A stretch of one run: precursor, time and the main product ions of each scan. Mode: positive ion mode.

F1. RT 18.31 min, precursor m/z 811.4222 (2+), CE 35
666.3240 = 168, 680.2535 = 478, 680.9733 = 129, 723.0003 = 182, 736.7694 = 1000, 737.4993 = 322, 788.5096 = 244, 794.0402 = 88, 1164.5012 = 84, 1165.5419 = 184

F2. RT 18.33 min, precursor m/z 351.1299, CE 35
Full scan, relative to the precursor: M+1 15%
234.8184 = 71, 252.8339 = 87, 255.1565 = 157, 256.2194 = 124, 262.2535 = 67, 267.2577 = 165, 289.2430 = 98, 315.1246 = 129, 323.2144 = 93, 333.0253 = 1000

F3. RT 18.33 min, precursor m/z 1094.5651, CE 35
1070.5564 = 349, 1074.7888 = 347, 1076.4094 = 1000, 1078.7612 = 435

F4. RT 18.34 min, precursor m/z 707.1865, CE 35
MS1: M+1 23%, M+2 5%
323.1248 = 1000, 494.2052 = 40, 497.1693 = 115, 514.8050 = 401, 521.0173 = 38, 645.4105 = 37, 651.9770 = 38, 663.4467 = 54, 688.7154 = 138, 689.3627 = 543

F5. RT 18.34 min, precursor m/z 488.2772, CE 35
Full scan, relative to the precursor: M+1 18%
179.1203 = 53, 222.1371 = 31, 236.1241 = 1000, 253.2544 = 24, 307.2652 = 31, 470.3655 = 86, 471.3156 = 214

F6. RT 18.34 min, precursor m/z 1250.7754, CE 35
630.3494 = 112, 763.7177 = 77, 893.0940 = 159, 1190.8568 = 220, 1195.4167 = 150, 1205.3696 = 129, 1219.9402 = 302, 1227.4854 = 1000, 1229.5187 = 393, 1232.1025 = 266

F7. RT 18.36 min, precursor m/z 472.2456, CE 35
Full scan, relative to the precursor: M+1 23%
236.1230 = 55, 373.1994 = 42, 383.1438 = 97, 384.2104 = 25, 397.1742 = 95, 398.1839 = 25, 401.2352 = 75, 454.2788 = 401, 455.2556 = 1000, 456.3441 = 72

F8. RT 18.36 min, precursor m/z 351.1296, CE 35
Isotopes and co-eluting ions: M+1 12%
147.0209 = 135, 154.8906 = 62, 213.1333 = 86, 249.1297 = 91, 250.2724 = 127, 250.9083 = 304, 274.9468 = 78, 325.7673 = 121, 333.1138 = 1000, 341.8012 = 193

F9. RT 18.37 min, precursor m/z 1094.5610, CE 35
1066.8115 = 545, 1075.5920 = 822, 1076.5161 = 1000, 1078.3103 = 690

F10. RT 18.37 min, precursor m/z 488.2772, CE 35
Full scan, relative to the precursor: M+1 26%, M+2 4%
179.0201 = 55, 222.1427 = 108, 236.1654 = 1000, 253.1550 = 26, 307.2563 = 35, 470.3976 = 96, 471.2653 = 189

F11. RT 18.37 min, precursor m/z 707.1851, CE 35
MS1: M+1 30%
323.1253 = 644, 486.1382 = 44, 494.4351 = 122, 497.0325 = 72, 514.7726 = 192, 625.8525 = 65, 645.4766 = 56, 663.4937 = 59, 688.1644 = 70, 689.3069 = 1000

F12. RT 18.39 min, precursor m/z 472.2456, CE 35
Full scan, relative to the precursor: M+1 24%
220.2242 = 20, 236.1326 = 70, 373.1968 = 50, 383.2103 = 129, 384.2558 = 22, 397.2656 = 89, 401.1776 = 87, 454.3794 = 536, 455.2822 = 1000, 456.2775 = 92

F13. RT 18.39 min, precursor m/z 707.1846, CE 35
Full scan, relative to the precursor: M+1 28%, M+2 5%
293.2995 = 29, 323.0808 = 437, 494.3443 = 30, 497.1183 = 77, 514.0621 = 25, 514.9589 = 144, 645.2822 = 28, 661.0184 = 38, 663.2959 = 74, 689.3272 = 1000

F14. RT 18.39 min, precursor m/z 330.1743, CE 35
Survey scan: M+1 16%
122.0493 = 215, 188.0866 = 57, 191.1643 = 155, 209.0889 = 1000

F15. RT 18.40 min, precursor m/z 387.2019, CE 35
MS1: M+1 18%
137.1456 = 95, 189.1944 = 179, 203.2555 = 276, 206.9937 = 469, 225.1725 = 1000, 298.0619 = 259, 341.0521 = 92, 356.3742 = 67, 369.1579 = 513, 370.2951 = 158

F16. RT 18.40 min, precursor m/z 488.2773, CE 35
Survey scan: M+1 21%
165.0255 = 56, 179.1578 = 60, 222.1030 = 585, 236.1411 = 1000, 250.2033 = 40, 293.3206 = 23, 307.2411 = 33, 310.2425 = 25, 470.3228 = 122, 471.2522 = 359

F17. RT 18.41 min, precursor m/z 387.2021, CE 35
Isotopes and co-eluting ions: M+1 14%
137.1248 = 157, 147.1447 = 41, 203.2097 = 97, 207.1055 = 392, 224.9816 = 1000, 256.1191 = 57, 280.1599 = 56, 298.0057 = 84, 368.3836 = 57, 369.0504 = 243

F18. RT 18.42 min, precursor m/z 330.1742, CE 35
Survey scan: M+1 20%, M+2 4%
122.0445 = 227, 188.1300 = 100, 191.2154 = 167, 209.1495 = 1000

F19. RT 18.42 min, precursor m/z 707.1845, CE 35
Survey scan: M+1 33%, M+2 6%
293.2915 = 33, 323.2123 = 369, 486.1896 = 34, 494.2682 = 46, 514.8447 = 174, 642.2812 = 35, 645.1124 = 52, 663.4402 = 76, 681.1317 = 44, 689.2740 = 1000

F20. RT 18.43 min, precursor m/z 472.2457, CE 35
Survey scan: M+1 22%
220.2029 = 22, 236.1218 = 71, 373.2359 = 48, 383.2050 = 102, 384.2155 = 30, 397.1967 = 94, 401.1266 = 102, 454.2255 = 432, 455.2065 = 1000, 456.2124 = 90

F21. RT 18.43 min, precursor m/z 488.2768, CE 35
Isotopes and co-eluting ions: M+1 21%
165.1303 = 93, 222.1273 = 1000, 236.1446 = 526, 250.1730 = 94, 267.3269 = 22, 293.3476 = 30, 310.2825 = 23, 324.3203 = 23, 470.5111 = 170, 471.3008 = 333

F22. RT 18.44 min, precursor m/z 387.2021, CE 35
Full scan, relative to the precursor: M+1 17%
135.1082 = 49, 137.1744 = 142, 147.1894 = 42, 189.1913 = 136, 203.1817 = 98, 206.9281 = 496, 224.9184 = 1000, 256.2560 = 40, 351.0048 = 80, 369.0853 = 315

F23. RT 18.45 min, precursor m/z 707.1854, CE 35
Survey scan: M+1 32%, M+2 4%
323.2190 = 154, 486.1424 = 41, 487.0511 = 26, 494.1177 = 29, 497.1075 = 29, 514.8490 = 110, 663.3922 = 31, 671.4649 = 33, 689.2864 = 1000, 690.4100 = 24

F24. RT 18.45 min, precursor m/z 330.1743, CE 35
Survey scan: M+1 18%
122.0652 = 184, 188.1148 = 224, 191.2267 = 161, 209.1413 = 1000

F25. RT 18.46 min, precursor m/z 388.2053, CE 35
208.0900 = 258, 225.0123 = 317, 226.1750 = 327, 256.9817 = 169, 280.1526 = 179, 331.3443 = 169, 352.0857 = 425, 370.1306 = 1000, 371.2436 = 832, 378.8475 = 271

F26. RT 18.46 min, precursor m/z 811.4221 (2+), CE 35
666.1616 = 133, 680.2119 = 511, 681.0027 = 148, 722.8340 = 124, 736.7319 = 1000, 737.5169 = 461, 788.4464 = 237, 793.8489 = 103, 1165.4762 = 191, 1222.5107 = 87

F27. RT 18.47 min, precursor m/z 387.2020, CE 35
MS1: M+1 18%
137.1521 = 103, 189.1972 = 77, 203.1725 = 100, 207.1676 = 387, 225.0914 = 1000, 245.0407 = 53, 256.0271 = 67, 333.1445 = 82, 351.2256 = 426, 369.0443 = 862

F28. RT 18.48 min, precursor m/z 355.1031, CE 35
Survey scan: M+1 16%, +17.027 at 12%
145.0594 = 29, 163.0731 = 1000, 193.0657 = 83

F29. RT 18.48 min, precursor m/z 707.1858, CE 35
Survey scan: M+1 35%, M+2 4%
293.0798 = 46, 323.1735 = 254, 494.3540 = 65, 504.0989 = 70, 514.9780 = 49, 626.1603 = 40, 645.3948 = 49, 663.4063 = 76, 689.2987 = 1000, 690.4474 = 77

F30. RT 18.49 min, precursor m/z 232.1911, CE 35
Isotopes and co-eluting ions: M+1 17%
170.2138 = 1000, 196.1096 = 738, 214.2187 = 508

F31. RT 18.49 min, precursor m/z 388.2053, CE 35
123.1129 = 63, 207.1541 = 109, 208.2311 = 200, 225.1238 = 175, 226.0607 = 470, 334.2251 = 189, 352.1004 = 589, 370.1203 = 1000, 371.2099 = 240, 378.8203 = 55

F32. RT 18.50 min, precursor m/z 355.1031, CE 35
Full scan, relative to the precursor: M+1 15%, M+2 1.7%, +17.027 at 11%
145.0797 = 23, 163.0488 = 1000, 193.1483 = 84

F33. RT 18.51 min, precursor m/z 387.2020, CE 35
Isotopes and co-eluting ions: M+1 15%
189.2267 = 30, 207.1484 = 290, 225.1554 = 578, 267.0204 = 42, 333.1413 = 141, 351.1843 = 553, 369.1151 = 1000

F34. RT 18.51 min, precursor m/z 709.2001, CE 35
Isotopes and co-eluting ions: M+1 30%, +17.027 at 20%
222.1409 = 260, 293.2439 = 464, 307.2177 = 152, 517.1182 = 128, 529.3990 = 282, 531.4760 = 154, 545.3153 = 154, 547.3763 = 127, 691.3488 = 1000, 692.3474 = 116

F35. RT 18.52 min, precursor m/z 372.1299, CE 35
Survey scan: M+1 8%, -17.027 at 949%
150.1541 = 22, 158.0879 = 27, 163.0905 = 73, 215.0674 = 21, 257.2413 = 24, 336.2331 = 20, 354.2485 = 328, 354.9762 = 1000

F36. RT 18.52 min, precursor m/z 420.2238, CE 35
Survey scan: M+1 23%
225.1046 = 198, 343.3719 = 203, 351.9629 = 161, 374.1750 = 153, 378.8405 = 180, 384.0015 = 389, 384.8647 = 170, 402.1835 = 1000, 403.1765 = 907, 408.2970 = 164

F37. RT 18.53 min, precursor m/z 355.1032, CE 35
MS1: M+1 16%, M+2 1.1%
145.0555 = 26, 163.0483 = 1000, 193.0728 = 89

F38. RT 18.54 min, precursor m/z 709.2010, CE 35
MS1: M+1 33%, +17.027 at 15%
236.2732 = 62, 291.0981 = 59, 293.2470 = 218, 307.1334 = 70, 325.2371 = 61, 516.9088 = 167, 529.2133 = 157, 531.4646 = 145, 547.2831 = 77, 691.1993 = 1000

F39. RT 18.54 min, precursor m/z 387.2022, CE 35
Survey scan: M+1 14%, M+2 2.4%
207.1951 = 241, 225.1098 = 575, 333.2370 = 126, 351.2355 = 578, 369.1673 = 1000

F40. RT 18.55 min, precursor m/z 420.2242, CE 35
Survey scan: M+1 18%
288.2186 = 215, 346.2869 = 207, 363.3603 = 552, 364.2023 = 278, 374.3473 = 229, 378.7775 = 583, 384.2475 = 237, 401.9787 = 1000, 403.2463 = 481, 411.2719 = 242

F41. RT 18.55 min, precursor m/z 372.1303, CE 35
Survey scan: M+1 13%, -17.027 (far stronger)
163.1801 = 61, 194.2497 = 27, 233.9642 = 26, 239.0489 = 29, 283.1128 = 47, 326.2388 = 24, 327.2239 = 62, 354.3615 = 577, 355.0508 = 1000, 360.9396 = 49

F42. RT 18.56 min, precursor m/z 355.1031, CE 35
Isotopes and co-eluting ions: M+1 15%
145.0427 = 25, 163.0573 = 1000, 193.0911 = 88

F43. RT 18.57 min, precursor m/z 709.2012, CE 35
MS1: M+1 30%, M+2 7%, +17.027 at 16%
222.1862 = 93, 283.1313 = 81, 293.2503 = 162, 474.3309 = 57, 517.1378 = 321, 529.3355 = 138, 531.4511 = 159, 547.2338 = 89, 691.1744 = 1000, 692.3959 = 63

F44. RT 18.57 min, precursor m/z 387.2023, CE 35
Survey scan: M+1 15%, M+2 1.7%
189.2301 = 26, 207.1485 = 233, 225.0665 = 469, 267.1464 = 31, 333.1836 = 133, 351.2000 = 592, 369.1293 = 1000

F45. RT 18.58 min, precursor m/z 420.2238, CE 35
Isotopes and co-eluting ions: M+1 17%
226.8730 = 310, 240.0391 = 700, 257.8629 = 1000, 343.7242 = 826, 363.3466 = 855, 372.4435 = 237, 374.3721 = 270, 377.0732 = 245, 378.9021 = 485, 402.2763 = 847

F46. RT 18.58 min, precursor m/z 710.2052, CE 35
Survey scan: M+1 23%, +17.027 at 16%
222.1619 = 354, 293.2408 = 653, 471.3515 = 154, 518.0942 = 219, 529.3511 = 200, 531.4461 = 310, 545.4537 = 193, 547.2579 = 187, 691.4526 = 1000, 692.3598 = 606

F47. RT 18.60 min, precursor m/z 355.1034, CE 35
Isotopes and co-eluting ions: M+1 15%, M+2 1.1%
145.1261 = 23, 163.0583 = 1000, 193.0787 = 99

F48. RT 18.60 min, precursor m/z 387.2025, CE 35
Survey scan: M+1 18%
123.1100 = 68, 149.1693 = 43, 189.1609 = 39, 207.1849 = 478, 225.0887 = 603, 333.2004 = 109, 351.1853 = 512, 369.0285 = 1000

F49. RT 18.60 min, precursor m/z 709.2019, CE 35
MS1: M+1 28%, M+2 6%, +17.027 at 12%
222.1398 = 147, 283.1174 = 105, 293.2818 = 304, 517.0647 = 346, 529.3672 = 154, 531.3157 = 786, 545.2309 = 109, 547.3055 = 143, 691.2341 = 1000, 692.2324 = 163

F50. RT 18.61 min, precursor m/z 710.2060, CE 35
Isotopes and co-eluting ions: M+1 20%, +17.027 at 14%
222.2182 = 557, 307.3174 = 234, 309.2846 = 232, 518.1000 = 292, 529.2484 = 196, 531.4144 = 630, 532.3441 = 402, 688.8569 = 253, 691.4641 = 809, 692.3691 = 1000

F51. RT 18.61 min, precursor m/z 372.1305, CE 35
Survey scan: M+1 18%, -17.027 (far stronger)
163.2022 = 196, 177.2296 = 23, 261.8499 = 23, 311.0524 = 27, 327.1591 = 98, 327.9812 = 20, 349.4200 = 68, 354.3265 = 327, 355.0160 = 1000, 358.3804 = 27

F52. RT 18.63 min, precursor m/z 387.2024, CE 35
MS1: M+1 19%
149.1375 = 95, 161.1878 = 57, 163.0679 = 22, 165.1929 = 26, 189.0819 = 121, 207.0937 = 1000, 225.0683 = 582, 333.1229 = 127, 351.2067 = 311, 369.1646 = 607

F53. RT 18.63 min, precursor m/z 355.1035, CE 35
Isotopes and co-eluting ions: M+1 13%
145.0931 = 25, 163.0606 = 1000, 179.0347 = 38, 193.0044 = 103

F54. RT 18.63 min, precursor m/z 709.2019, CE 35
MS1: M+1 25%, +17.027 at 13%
222.1951 = 259, 293.2836 = 530, 307.2391 = 210, 517.1129 = 226, 529.2835 = 370, 531.3334 = 716, 545.3609 = 280, 547.4892 = 170, 691.2352 = 1000, 692.2903 = 235

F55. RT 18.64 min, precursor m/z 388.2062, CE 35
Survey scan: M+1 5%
195.1143 = 137, 207.1201 = 381, 208.2096 = 736, 224.9020 = 237, 226.1409 = 417, 296.1257 = 102, 352.1883 = 403, 369.4121 = 183, 370.1368 = 1000, 371.2006 = 302

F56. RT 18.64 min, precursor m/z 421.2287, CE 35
238.1657 = 163, 241.2863 = 505, 259.1211 = 476, 356.3129 = 302, 357.3857 = 151, 363.2521 = 407, 375.1411 = 219, 385.1278 = 158, 403.3477 = 1000, 412.7001 = 250

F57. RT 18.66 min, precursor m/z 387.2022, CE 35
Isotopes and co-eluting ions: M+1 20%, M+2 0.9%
149.1623 = 85, 171.0461 = 39, 189.2403 = 118, 203.1293 = 56, 207.1693 = 1000, 224.9617 = 521, 298.0682 = 74, 333.3135 = 94, 351.1126 = 281, 369.2040 = 777

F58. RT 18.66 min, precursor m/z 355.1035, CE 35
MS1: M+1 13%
105.1084 = 37, 163.0604 = 1000, 179.1848 = 160, 193.1556 = 38, 215.0550 = 33, 221.1490 = 75, 263.0447 = 21, 319.1650 = 41, 336.9691 = 73, 345.9220 = 24

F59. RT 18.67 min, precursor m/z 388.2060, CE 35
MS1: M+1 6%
194.1111 = 171, 207.1307 = 410, 208.1955 = 902, 212.0721 = 167, 225.0066 = 209, 225.9322 = 266, 352.1353 = 124, 369.0040 = 222, 370.0894 = 1000, 371.2648 = 315

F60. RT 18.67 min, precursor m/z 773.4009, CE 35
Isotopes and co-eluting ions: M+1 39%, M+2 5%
307.1113 = 502, 419.2759 = 424, 547.3974 = 448, 575.4517 = 358, 610.6046 = 634, 644.3030 = 309, 698.0648 = 392, 707.9240 = 408, 729.3812 = 1000, 755.6429 = 761

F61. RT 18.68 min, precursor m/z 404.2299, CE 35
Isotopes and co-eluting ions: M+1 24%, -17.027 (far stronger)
207.1606 = 166, 225.0435 = 113, 261.8899 = 228, 274.2867 = 142, 328.1733 = 108, 339.7790 = 647, 358.7054 = 104, 368.2934 = 181, 386.3169 = 1000, 387.4579 = 365

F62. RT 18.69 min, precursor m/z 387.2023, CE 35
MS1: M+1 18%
149.1832 = 95, 161.1486 = 39, 189.1443 = 115, 203.0267 = 30, 207.0827 = 1000, 224.9746 = 422, 248.3041 = 28, 351.2584 = 97, 367.8952 = 48, 368.9334 = 590

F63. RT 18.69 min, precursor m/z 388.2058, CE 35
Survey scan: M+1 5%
194.1182 = 648, 207.1948 = 493, 208.2202 = 1000, 212.1081 = 267, 225.1371 = 186, 226.1341 = 324, 296.2196 = 167, 352.2166 = 297, 370.2901 = 788, 371.1054 = 309

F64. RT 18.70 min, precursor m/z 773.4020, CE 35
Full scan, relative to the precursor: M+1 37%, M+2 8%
514.0681 = 215, 581.3606 = 194, 611.2437 = 183, 647.5465 = 137, 686.8110 = 139, 723.8434 = 384, 730.3970 = 310, 754.9799 = 651, 755.6630 = 1000, 756.7211 = 200

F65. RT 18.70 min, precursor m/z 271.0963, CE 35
115.1030 = 41, 130.1699 = 25, 189.2324 = 24, 194.1283 = 33, 212.1703 = 22, 225.0563 = 1000, 240.1481 = 29

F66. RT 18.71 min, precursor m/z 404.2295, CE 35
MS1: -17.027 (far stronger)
225.1499 = 148, 251.0098 = 215, 314.2231 = 129, 316.0830 = 130, 331.9330 = 172, 366.6873 = 259, 368.2074 = 652, 386.2928 = 1000, 389.3108 = 401, 391.0143 = 185

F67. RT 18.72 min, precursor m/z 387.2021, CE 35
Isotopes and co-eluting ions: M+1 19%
163.1053 = 34, 189.1776 = 104, 199.0940 = 58, 203.1836 = 38, 207.1655 = 1000, 225.0346 = 332, 333.2636 = 33, 351.2227 = 88, 368.2783 = 113, 369.1291 = 398

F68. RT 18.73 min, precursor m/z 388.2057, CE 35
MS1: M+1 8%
194.1012 = 388, 207.1834 = 93, 208.0739 = 99, 212.1392 = 168, 226.0958 = 69, 296.1754 = 89, 352.0710 = 85, 370.0762 = 1000, 371.2170 = 370, 378.9233 = 102

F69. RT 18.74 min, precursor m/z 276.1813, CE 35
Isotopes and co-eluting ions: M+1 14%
116.1366 = 102, 134.1606 = 626, 212.2385 = 423, 230.2480 = 95, 258.1852 = 1000

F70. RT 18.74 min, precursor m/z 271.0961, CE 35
189.0699 = 27, 194.1045 = 32, 225.1176 = 1000, 240.1060 = 33

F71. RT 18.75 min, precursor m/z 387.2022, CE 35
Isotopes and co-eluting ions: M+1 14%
171.1257 = 118, 188.1093 = 185, 189.0725 = 270, 199.2024 = 373, 203.1938 = 169, 207.1597 = 1000, 225.0283 = 362, 343.3102 = 268, 351.1436 = 154, 369.2560 = 712

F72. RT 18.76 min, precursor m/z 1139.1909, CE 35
415.3132 = 32, 992.3879 = 43, 1010.3154 = 150, 1081.5382 = 1000, 1100.5535 = 81, 1116.2180 = 76, 1119.1204 = 37, 1120.1768 = 47, 1121.7383 = 758, 1122.8485 = 118

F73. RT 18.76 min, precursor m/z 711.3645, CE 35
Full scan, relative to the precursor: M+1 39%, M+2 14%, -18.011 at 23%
222.1727 = 259, 293.2004 = 1000, 310.2343 = 39, 473.2847 = 24, 490.1881 = 30, 513.2590 = 81, 531.3245 = 830, 547.3724 = 30, 693.3342 = 110, 694.4459 = 79

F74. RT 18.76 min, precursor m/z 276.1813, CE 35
116.1136 = 138, 134.1016 = 746, 212.1119 = 545, 230.2560 = 121, 258.1459 = 1000

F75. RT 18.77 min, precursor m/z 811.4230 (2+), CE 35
666.1635 = 136, 680.3694 = 582, 722.7330 = 110, 736.4486 = 223, 737.0519 = 1000, 788.5390 = 245, 793.7549 = 88, 1066.5007 = 76, 1165.5776 = 195, 1222.6021 = 96

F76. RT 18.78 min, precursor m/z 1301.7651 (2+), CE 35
1271.5049 = 727, 1272.4507 = 733, 1464.2875 = 795, 1472.7521 = 914, 1478.1210 = 938, 1479.5485 = 923, 1484.9412 = 691, 1665.7705 = 1000, 1716.3010 = 757, 1747.3995 = 742

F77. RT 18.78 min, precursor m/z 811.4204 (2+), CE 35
666.2377 = 119, 679.9710 = 155, 680.6216 = 338, 722.7758 = 88, 736.9047 = 1000, 788.4760 = 177, 793.5250 = 77, 1066.4146 = 55, 1164.4746 = 63, 1165.4856 = 138

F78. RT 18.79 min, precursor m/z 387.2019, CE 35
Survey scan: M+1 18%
165.1483 = 150, 188.1763 = 138, 203.1860 = 205, 207.0911 = 336, 224.8723 = 331, 256.1784 = 232, 343.1345 = 1000, 369.1646 = 912, 370.2948 = 247, 378.3733 = 195

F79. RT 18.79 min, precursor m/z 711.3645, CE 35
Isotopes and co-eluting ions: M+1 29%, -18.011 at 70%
222.0817 = 268, 293.2186 = 1000, 310.3775 = 24, 490.1924 = 21, 513.4139 = 69, 531.2940 = 841, 547.2969 = 33, 693.2903 = 111, 694.4624 = 61

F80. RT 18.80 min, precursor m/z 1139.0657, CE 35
1010.4025 = 61, 1053.7034 = 58, 1081.6121 = 1000, 1097.2351 = 22, 1107.8201 = 63, 1111.2653 = 21, 1112.7670 = 96, 1113.8302 = 53, 1121.6213 = 420, 1122.9512 = 54

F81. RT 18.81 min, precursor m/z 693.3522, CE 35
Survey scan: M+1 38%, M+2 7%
222.1743 = 377, 293.2903 = 1000, 455.2628 = 237, 472.2582 = 293, 473.2697 = 35, 513.4443 = 156, 531.2932 = 886, 622.3509 = 74, 675.3373 = 66, 676.3232 = 140

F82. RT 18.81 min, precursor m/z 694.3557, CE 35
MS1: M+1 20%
222.1841 = 374, 223.2228 = 154, 293.2120 = 792, 294.1959 = 576, 456.2332 = 218, 473.2626 = 229, 514.4295 = 133, 531.3373 = 263, 532.3145 = 1000, 677.4054 = 197

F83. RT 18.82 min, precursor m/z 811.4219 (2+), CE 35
666.3126 = 101, 680.4896 = 346, 723.0463 = 135, 736.9285 = 1000, 788.5240 = 169, 793.7580 = 68, 1066.5557 = 61, 1164.5656 = 54, 1165.5388 = 126, 1222.5392 = 68

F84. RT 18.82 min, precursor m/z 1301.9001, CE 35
1035.3977 = 193, 1261.5206 = 434, 1266.5306 = 424, 1269.3573 = 814, 1271.9366 = 338, 1272.7175 = 215, 1273.4619 = 253, 1275.8538 = 997, 1278.6304 = 1000, 1283.9021 = 876

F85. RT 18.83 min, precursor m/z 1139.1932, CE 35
897.5355 = 22, 1053.6448 = 49, 1081.5713 = 1000, 1082.2074 = 22, 1101.8345 = 46, 1111.4456 = 47, 1116.9929 = 22, 1121.5671 = 533, 1122.5179 = 54, 1123.7286 = 46

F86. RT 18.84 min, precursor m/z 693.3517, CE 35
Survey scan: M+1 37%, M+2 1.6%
222.1971 = 290, 293.2069 = 1000, 310.2965 = 44, 455.3104 = 205, 472.2526 = 178, 513.3332 = 125, 531.2962 = 888, 622.4055 = 79, 675.3602 = 63, 676.3074 = 115

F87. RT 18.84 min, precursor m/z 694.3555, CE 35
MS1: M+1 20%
222.1618 = 443, 223.2325 = 152, 293.2194 = 973, 294.2279 = 637, 455.1622 = 156, 456.1924 = 190, 473.3539 = 168, 531.3173 = 396, 532.3212 = 1000, 677.2972 = 218

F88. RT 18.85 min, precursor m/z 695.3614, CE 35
222.1231 = 701, 293.2228 = 1000, 294.2513 = 310, 457.3611 = 278, 474.3331 = 342, 531.2895 = 449, 532.3126 = 260, 533.3702 = 401, 677.3514 = 188, 678.3818 = 408

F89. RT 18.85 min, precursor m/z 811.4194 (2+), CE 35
666.2050 = 105, 680.2254 = 436, 680.9459 = 121, 722.9797 = 122, 736.9083 = 1000, 788.4976 = 174, 793.5395 = 80, 1164.5050 = 72, 1165.5320 = 147, 1222.6053 = 72

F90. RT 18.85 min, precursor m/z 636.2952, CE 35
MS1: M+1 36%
222.0943 = 1000, 293.2319 = 37, 384.2584 = 415, 398.2556 = 186, 415.1545 = 52, 444.1813 = 93, 472.2994 = 47, 527.2734 = 33, 618.3107 = 198, 619.2997 = 666

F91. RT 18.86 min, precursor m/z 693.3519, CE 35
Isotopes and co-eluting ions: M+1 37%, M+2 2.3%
222.1260 = 349, 293.1734 = 1000, 310.3573 = 39, 455.2142 = 191, 472.3589 = 145, 513.2465 = 138, 531.4112 = 933, 622.3494 = 43, 675.4750 = 73, 676.3450 = 106

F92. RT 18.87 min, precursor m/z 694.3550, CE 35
222.1058 = 384, 223.1931 = 121, 293.2045 = 1000, 294.2955 = 501, 456.2737 = 125, 473.3544 = 138, 514.4162 = 150, 531.3228 = 506, 532.3022 = 898, 677.2996 = 128

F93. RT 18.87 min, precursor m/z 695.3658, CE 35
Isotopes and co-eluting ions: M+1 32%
222.2072 = 625, 293.2249 = 1000, 294.2220 = 216, 457.2609 = 257, 474.1843 = 420, 531.3307 = 437, 532.3560 = 157, 533.3861 = 193, 677.3286 = 151, 678.2900 = 323

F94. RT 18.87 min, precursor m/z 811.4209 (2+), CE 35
666.1979 = 107, 680.2772 = 361, 681.0057 = 132, 722.8552 = 97, 736.3535 = 121, 737.0334 = 1000, 788.3482 = 126, 1066.4788 = 53, 1165.4851 = 143, 1222.5515 = 80

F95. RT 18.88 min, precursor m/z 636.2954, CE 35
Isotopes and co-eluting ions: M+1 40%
222.1354 = 1000, 293.3156 = 30, 384.2893 = 194, 398.2919 = 238, 415.1089 = 63, 444.2390 = 107, 472.4554 = 77, 527.3808 = 33, 618.2108 = 252, 619.3948 = 685

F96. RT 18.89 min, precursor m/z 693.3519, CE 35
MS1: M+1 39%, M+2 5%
221.1722 = 32, 222.1371 = 294, 293.2181 = 1000, 455.2548 = 150, 472.3219 = 137, 513.3300 = 142, 531.3066 = 967, 622.3897 = 51, 675.4095 = 76, 676.3895 = 83

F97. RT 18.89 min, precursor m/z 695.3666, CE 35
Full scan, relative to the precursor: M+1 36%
222.0727 = 721, 293.1889 = 1000, 294.2014 = 86, 457.2354 = 335, 474.2505 = 454, 513.3102 = 156, 531.3201 = 455, 533.3371 = 77, 677.4597 = 160, 678.4019 = 369

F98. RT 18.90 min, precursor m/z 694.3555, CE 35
222.1636 = 397, 223.2322 = 110, 293.2121 = 1000, 294.3017 = 439, 473.3021 = 122, 513.3024 = 98, 514.3893 = 117, 531.3359 = 536, 532.3472 = 680, 677.3387 = 105

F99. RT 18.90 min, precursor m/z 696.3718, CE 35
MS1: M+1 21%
222.1568 = 835, 223.0980 = 365, 293.2256 = 1000, 294.2306 = 800, 458.2003 = 323, 474.2740 = 312, 475.2623 = 553, 532.3115 = 625, 678.4151 = 312, 679.4164 = 834

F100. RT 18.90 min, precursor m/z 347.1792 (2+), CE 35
145.0937 = 36, 163.0443 = 729, 222.1539 = 37, 256.5873 = 54, 265.3334 = 38, 326.3857 = 81, 338.8738 = 25, 472.2508 = 42, 529.2728 = 51, 531.3122 = 1000

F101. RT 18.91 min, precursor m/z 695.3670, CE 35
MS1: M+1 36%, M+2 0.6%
221.1933 = 86, 222.1195 = 851, 236.2400 = 49, 293.1760 = 1000, 457.2786 = 342, 474.3760 = 487, 513.4303 = 155, 531.3054 = 537, 677.3384 = 161, 678.4299 = 434

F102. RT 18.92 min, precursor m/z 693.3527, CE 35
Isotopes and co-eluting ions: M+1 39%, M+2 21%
222.2270 = 323, 293.1758 = 1000, 310.3193 = 42, 455.2130 = 125, 472.2919 = 110, 513.3367 = 161, 531.2991 = 872, 622.2498 = 62, 675.3605 = 44, 676.3275 = 105

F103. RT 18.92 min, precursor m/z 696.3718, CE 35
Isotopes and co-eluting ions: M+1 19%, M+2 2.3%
222.1462 = 844, 223.1289 = 362, 293.1963 = 1000, 294.2821 = 656, 458.1954 = 275, 474.2571 = 275, 475.3062 = 501, 532.3743 = 603, 678.5154 = 325, 679.3522 = 655

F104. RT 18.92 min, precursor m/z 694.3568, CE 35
222.0542 = 676, 293.1501 = 1000, 294.1707 = 219, 457.2374 = 174, 474.3820 = 275, 513.2835 = 128, 531.2729 = 483, 532.3320 = 430, 677.4450 = 202, 678.4409 = 274

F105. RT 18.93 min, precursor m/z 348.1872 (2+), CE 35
123.0396 = 516, 163.1182 = 38, 165.1224 = 184, 222.1759 = 105, 257.5996 = 261, 258.2546 = 46, 266.3231 = 980, 474.3601 = 68, 531.3529 = 1000, 532.2563 = 275

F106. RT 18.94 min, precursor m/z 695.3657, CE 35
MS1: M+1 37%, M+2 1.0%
221.1594 = 72, 222.1124 = 752, 236.2026 = 37, 293.1457 = 1000, 457.2193 = 314, 474.3287 = 448, 513.3068 = 161, 531.3240 = 476, 677.3023 = 139, 678.3304 = 479

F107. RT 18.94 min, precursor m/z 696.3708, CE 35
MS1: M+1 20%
222.1127 = 977, 223.2038 = 318, 293.2209 = 1000, 294.2439 = 675, 458.2489 = 290, 474.3410 = 399, 475.2803 = 486, 532.3101 = 658, 678.3871 = 281, 679.4746 = 638

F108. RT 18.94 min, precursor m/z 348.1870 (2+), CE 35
123.0717 = 520, 165.0277 = 171, 222.1481 = 120, 257.5549 = 332, 258.2011 = 50, 266.1692 = 901, 266.8256 = 148, 474.3533 = 76, 531.3284 = 1000, 532.3160 = 222

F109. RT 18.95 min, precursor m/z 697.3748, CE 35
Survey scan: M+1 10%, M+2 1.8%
222.1585 = 959, 223.1492 = 687, 293.1586 = 826, 294.2007 = 965, 295.2211 = 492, 475.3386 = 396, 476.3227 = 550, 533.3677 = 537, 679.2823 = 383, 680.3106 = 1000

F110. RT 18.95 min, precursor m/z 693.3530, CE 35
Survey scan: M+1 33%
222.1961 = 283, 293.2147 = 1000, 455.2933 = 186, 472.3040 = 106, 513.3266 = 153, 529.0739 = 50, 531.3620 = 979, 622.3287 = 104, 675.4274 = 60, 676.4647 = 105

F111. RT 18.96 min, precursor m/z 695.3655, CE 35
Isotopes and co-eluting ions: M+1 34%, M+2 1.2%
221.1596 = 89, 222.0996 = 750, 236.2054 = 41, 293.2104 = 1000, 457.2291 = 269, 474.2325 = 477, 513.3442 = 139, 531.3051 = 484, 677.4601 = 188, 678.4032 = 416

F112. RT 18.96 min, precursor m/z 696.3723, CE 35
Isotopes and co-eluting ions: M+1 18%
222.1522 = 919, 223.1337 = 436, 293.2374 = 1000, 294.2854 = 820, 458.2491 = 364, 474.2296 = 271, 475.2358 = 609, 532.3226 = 619, 678.5197 = 245, 679.4050 = 626

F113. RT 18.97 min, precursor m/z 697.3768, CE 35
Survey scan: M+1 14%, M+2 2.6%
222.2124 = 960, 223.1736 = 636, 293.1676 = 886, 294.1818 = 1000, 475.3680 = 449, 476.3541 = 546, 532.3555 = 461, 533.4179 = 707, 679.3301 = 449, 680.3475 = 900

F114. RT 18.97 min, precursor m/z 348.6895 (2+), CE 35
123.0802 = 484, 124.0821 = 42, 165.0782 = 166, 222.1589 = 125, 257.7318 = 354, 266.2927 = 1000, 267.2573 = 46, 474.2580 = 74, 531.2813 = 910, 532.3151 = 241

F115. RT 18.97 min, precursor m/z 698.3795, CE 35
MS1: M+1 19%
222.1254 = 676, 223.0967 = 711, 293.2491 = 657, 294.2541 = 900, 295.2221 = 794, 476.3118 = 507, 477.4014 = 497, 533.3755 = 493, 534.2922 = 556, 681.3810 = 1000

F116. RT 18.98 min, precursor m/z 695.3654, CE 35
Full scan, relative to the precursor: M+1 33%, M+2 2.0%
222.1981 = 702, 236.2838 = 37, 293.2712 = 1000, 457.2402 = 269, 474.3092 = 503, 513.3406 = 136, 531.2996 = 530, 677.3382 = 115, 678.3302 = 437, 679.4576 = 25

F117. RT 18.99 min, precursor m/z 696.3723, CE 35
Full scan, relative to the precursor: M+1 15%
222.1679 = 902, 223.2195 = 449, 293.2499 = 1000, 294.2229 = 840, 474.2784 = 319, 475.2931 = 550, 514.3367 = 308, 531.4716 = 323, 532.3859 = 658, 679.5033 = 803

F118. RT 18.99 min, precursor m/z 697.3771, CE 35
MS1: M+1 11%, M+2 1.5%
222.1452 = 697, 223.1305 = 520, 293.1851 = 834, 294.1502 = 1000, 295.2678 = 355, 475.4111 = 493, 476.4717 = 539, 532.3406 = 369, 533.3005 = 574, 680.3309 = 863

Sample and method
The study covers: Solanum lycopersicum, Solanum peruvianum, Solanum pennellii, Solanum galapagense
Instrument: LTQ-FT (Thermo Fisher Scientific)
Sample: cultivar: LA0716; tissue: fruit; organism: Solanum pennellii
Title: Comparison of fruit metabolites among tomato varieties 2
Repository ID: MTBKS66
